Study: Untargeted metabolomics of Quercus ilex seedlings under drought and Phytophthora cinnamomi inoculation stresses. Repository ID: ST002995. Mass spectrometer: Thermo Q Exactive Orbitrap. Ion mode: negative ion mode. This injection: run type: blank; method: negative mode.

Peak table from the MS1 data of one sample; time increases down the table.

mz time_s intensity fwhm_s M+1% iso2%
113.555 1 2.8e5 1 - -
443.812 1 4.5e5 21 - -
231.863 2 3.6e5 22 - -
142.975 2 1.8e6 3 - -
99.926 3 3.0e5 9 - -
144.923 3 1.4e6 5 - -
261.851 3 4.2e5 24 - -
112.976 3 1.7e5 4 - -
112.997 3 1.7e5 3 - -
194.906 4 5.2e5 21 - -
118.927 4 5.0e5 2 - -
112.946 4 2.3e5 14 - -
159.939 4 2.2e5 21 - -
140.986 4 3.5e5 15 - -
216.854 4 2.4e5 21 - -
352.853 4 4.3e5 25 - -
113.557 5 3.8e5 4 - -
284.868 5 1.7e5 23 - -
239.896 5 4.9e5 25 - -
109.029 5 8.5e5 4 - -
112.418 5 4.7e5 7 - -
197.895 5 2.9e5 22 - -
75.009 6 5.8e5 3 - -
96.966 6 5.0e5 4 - -
113.025 6 3.5e5 3 - -
112.995 6 1.8e5 12 - -
410.791 6 1.9e5 14 - -
341.850 7 2.3e5 16 - -
238.913 7 2.1e5 21 - -
161.045 7 2.4e6 37 - -
142.975 7 2.1e6 6 - -
109.029 7 9.0e5 4 - -
163.040 7 3.2e5 231 - -
336.887 7 7.2e5 22 - -
96.960 8 2.3e6 2 - -
118.927 8 5.8e5 2 - -
200.933 8 2.8e5 215 - -
112.982 8 1.8e6 7 - -
358.819 9 3.9e5 23 - -
367.816 9 2.2e5 22 - -
89.024 9 8.7e5 6 - -
465.794 9 3.4e5 21 - -
196.895 10 2.1e6 23 - -
112.417 10 2.8e5 2 - -
441.822 10 3.2e5 21 - -
113.555 10 2.6e5 4 - -
356.830 10 1.5e5 14 - -
112.982 11 2.0e6 8 - -
98.974 11 7.0e5 5 - -
135.895 11 1.8e5 20 - -
109.029 11 8.5e5 1 - -
87.009 12 5.3e5 14 - -
165.055 12 2.0e5 138 - -
113.557 12 5.0e5 8 - -
112.418 12 5.0e5 7 - -
89.024 13 9.4e5 3 - -
125.024 13 2.4e6 7 - -
142.975 13 2.0e6 5 - -
109.029 13 1.0e6 5 - -
345.834 13 4.6e5 22 - -
112.417 14 2.6e5 2 - -
98.974 14 6.9e5 18 - -
113.557 14 4.9e5 4 - -
100.933 15 3.0e6 9 - -
112.982 15 1.8e6 4 - -
112.419 15 4.4e5 3 - -
113.555 15 3.6e5 3 - -
75.009 16 6.2e5 10 - -
99.926 16 3.0e5 10 - -
203.906 16 1.8e5 24 - -
152.043 16 1.8e5 27 - -
75.009 17 5.8e5 3 - -
113.558 18 4.5e5 2 - -
256.874 18 2.7e5 22 - -
109.029 19 8.5e5 3 - -
89.024 19 9.5e5 6 - -
118.927 20 5.2e5 7 - -
142.975 20 1.7e6 3 - -
112.982 21 1.9e6 10 - -
96.966 21 4.6e5 8 - -
190.928 22 1.3e6 4 - -
198.895 22 7.1e5 4 - -
146.938 22 7.1e5 4 - -
305.885 22 2.6e5 4 - -
264.882 22 2.4e5 2 - -
289.869 22 1.8e5 4 - -
335.874 22 1.8e5 3 - -
152.904 22 1.5e5 5 - -
237.897 22 1.1e6 4 - -
294.871 22 3.6e5 2 - -
187.942 22 2.9e5 4 - -
173.926 22 2.4e5 3 - -
179.892 22 2.2e5 2 - -
311.851 22 1.9e5 4 - -
189.931 22 1.7e5 4 - -
129.936 22 1.5e5 3 - -
231.931 22 1.5e6 4 - -
75.009 22 6.5e5 9 - -
212.938 23 1.8e6 2 - -
184.944 23 1.5e6 2 - -
256.955 23 1.0e6 2 - -
150.983 23 9.8e5 2 - -
280.926 23 5.3e5 2 - -
308.926 23 4.6e5 2 - -
228.960 23 4.2e5 2 - -
230.949 23 3.6e5 2 - -
264.910 23 3.2e5 3 - -
310.915 23 3.1e5 2 - -
330.908 23 3.0e5 2 - -
360.898 23 3.0e5 3 - -
329.866 23 2.8e5 2 - -
282.920 23 2.8e5 2 - -
258.944 23 2.6e5 2 - -
323.900 23 2.5e5 2 - -
295.905 23 2.4e5 2 - -
412.869 23 1.8e5 3 - -
332.897 23 1.8e5 2 - -
334.892 23 1.6e5 2 - -
262.921 23 1.2e6 2 10 13
246.965 23 1.7e5 3 - -
156.949 23 1.7e5 3 - -
210.950 23 2.2e6 2 12 16
164.944 23 7.8e5 2 18 16
159.979 23 7.2e5 2 12 -
130.983 23 6.3e5 2 - -
232.931 23 4.9e5 2 - -
192.939 23 3.8e5 2 - -
275.906 23 3.6e5 2 - -
294.902 23 3.3e5 1 - -
278.937 23 3.1e5 1 - -
148.950 23 2.9e5 2 - -
362.875 23 2.4e5 6 - -
280.941 23 1.7e5 1 - -
241.913 23 1.7e5 3 - -
230.909 23 1.7e5 1 - -
342.896 23 1.5e5 1 - -
278.899 24 1.9e6 2 - -
208.917 24 1.3e6 2 - -
272.899 24 1.2e6 2 - -
304.914 24 8.0e5 2 - -
164.927 24 7.9e5 2 - -
146.961 24 7.6e5 2 - -
288.936 24 6.8e5 2 - -
371.849 24 5.9e5 2 - -
294.915 24 5.8e5 3 - -
310.880 24 5.4e5 2 - -
365.883 24 5.2e5 2 - -
324.870 24 5.1e5 2 - -
260.888 24 4.8e5 2 - -
291.883 24 3.4e5 2 - -
246.886 24 3.1e5 2 - -
216.899 24 2.3e5 2 - -
271.899 24 1.8e5 2 - -
166.924 24 1.7e5 2 - -
377.816 24 1.7e5 2 - -
222.899 24 1.6e5 2 - -
376.842 24 1.6e5 1 - -
242.943 24 1.3e6 3 - -
248.909 24 1.0e6 3 - -
330.870 24 5.3e5 2 - -
180.922 24 3.9e5 2 - -
346.886 24 3.4e5 3 - -
300.881 24 2.6e5 2 - -
398.857 24 2.2e5 3 - -
230.955 24 1.7e5 2 - -
112.418 24 4.2e5 3 - -
428.847 24 1.7e5 2 - -
310.902 25 1.8e5 2 - -
172.958 25 2.2e6 2 - -
218.963 25 7.9e5 2 - -
252.924 25 5.0e5 2 - -
173.957 25 2.1e5 2 - -
154.947 25 2.0e5 5 - -
244.961 25 1.9e5 2 - -
310.931 25 5.3e5 2 - -
204.957 25 2.2e5 3 - -
334.870 25 1.8e5 3 - -
304.928 25 1.6e5 3 - -
377.867 26 8.0e5 3 - -
526.875 26 4.7e5 1 - -
426.856 26 4.1e5 2 - -
338.887 26 3.9e5 1 - -
266.905 26 3.6e5 3 - -
176.962 26 3.6e5 2 - -
197.963 26 3.5e5 2 - -
186.929 26 3.0e5 2 - -
420.890 26 2.7e5 1 - -
378.918 26 2.6e5 2 - -
494.844 26 2.6e5 1 - -
238.910 26 2.3e5 3 - -
212.989 26 2.2e5 2 - -
307.891 26 2.1e5 4 - -
252.903 26 2.0e5 4 - -
287.038 26 1.9e5 2 - -
129.976 26 1.9e5 2 - -
328.903 26 1.7e5 2 - -
170.944 26 1.6e5 2 - -
427.849 26 1.5e5 3 - -
384.935 26 3.4e6 1 - -
284.916 26 3.1e6 3 - -
